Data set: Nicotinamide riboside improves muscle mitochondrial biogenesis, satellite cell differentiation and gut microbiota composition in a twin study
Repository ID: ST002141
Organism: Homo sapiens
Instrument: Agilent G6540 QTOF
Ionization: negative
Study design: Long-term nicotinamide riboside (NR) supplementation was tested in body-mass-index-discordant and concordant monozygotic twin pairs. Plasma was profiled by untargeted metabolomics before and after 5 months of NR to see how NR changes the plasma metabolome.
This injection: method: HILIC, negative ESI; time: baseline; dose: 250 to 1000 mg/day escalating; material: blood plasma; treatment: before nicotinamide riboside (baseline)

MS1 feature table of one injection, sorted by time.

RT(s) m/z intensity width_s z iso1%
554 314.994 8.8e2 7 - -
554 356.988 8.0e2 6 - -
554 656.997 9.1e2 14 - -
554 613.011 8.3e2 7 - -
555 438.996 7.9e2 6 - -
555 613.001 8.4e2 14 - -
555 504.992 8.3e2 7 - -
555 482.997 8.2e2 17 - -
556 318.990 8.8e2 10 - -
556 228.994 8.2e2 7 - -
556 591.007 8.1e2 7 - -
557 468.993 8.4e2 21 - -
557 412.994 8.5e2 11 - -
557 440.996 8.5e2 20 - -
557 392.993 8.0e2 7 - -
558 418.994 1.0e3 22 - -
558 400.994 8.3e2 20 - -
558 338.996 8.1e2 20 - -
558 490.990 8.1e2 4 - -
558 819.000 8.0e2 7 - -
559 698.998 9.2e2 12 - -
559 667.002 9.0e2 10 - -
559 306.995 8.1e2 6 - -
559 404.995 8.2e2 5 - -
560 259.000 8.3e2 10 - -
562 356.995 1.0e3 29 - -
562 296.997 8.1e2 15 - -
562 350.994 1.0e3 6 - -
563 486.996 9.1e2 7 - -
563 454.997 8.3e2 20 - -
564 256.986 8.9e2 23 - -
564 367.001 8.4e2 10 - -
564 410.997 7.9e2 10 - -
564 262.994 7.9e2 16 - -
565 422.997 8.7e2 36 - -
565 737.001 9.0e2 20 - -
566 456.992 8.4e2 18 - -
566 226.995 8.2e2 4 - -
566 511.000 8.5e2 10 - -
566 380.996 8.0e2 35 - -
